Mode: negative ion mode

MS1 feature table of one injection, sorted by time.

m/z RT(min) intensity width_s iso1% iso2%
299.781 15.76 1.3e1 2 - -
202.864 15.76 1.3e1 5 - -
306.746 15.76 9.6e0 4 - -
325.190 15.77 3.4e1 11 - -
637.157 15.77 1.2e1 4 - -
397.226 15.78 1.0e1 4 - -
487.633 15.78 1.0e1 4 - -
287.770 15.78 8.9e0 5 - -
169.880 15.79 1.3e1 6 - -
101.931 15.80 4.0e1 16 - -
176.857 15.80 1.6e1 6 - -
429.082 15.80 1.4e1 5 - -
118.930 15.81 2.3e1 6 - -
236.821 15.81 1.3e1 5 - -
357.163 15.81 2.9e1 4 - -
197.860 15.81 1.9e1 4 - -
311.163 15.81 1.2e1 4 - -
201.855 15.82 3.6e1 4 - -
102.949 15.82 6.1e0 5 - -
714.171 15.83 1.6e1 7 - -
1001.246 15.83 1.2e1 4 - -
427.168 15.84 1.4e1 5 - -
372.710 15.85 9.2e0 7 - -
263.163 15.86 2.0e1 4 - -
705.467 15.86 1.9e1 4 - -
184.863 15.86 3.4e1 11 - -
409.273 15.86 2.3e1 5 - -
234.823 15.87 3.7e1 3 - -
308.748 15.87 2.4e1 6 - -
585.365 15.89 1.1e1 4 - -
457.317 15.89 9.1e0 2 - -
102.935 15.90 2.3e1 15 - -
763.587 15.90 9.1e0 7 - -
666.065 15.90 7.1e0 3 - -
829.512 15.90 5.9e0 4 - -
805.627 15.91 1.4e1 6 - -
667.500 15.91 1.0e1 5 - -
274.786 15.92 2.1e1 4 - -
174.869 15.92 2.1e1 11 - -
926.230 15.92 1.7e1 4 - -
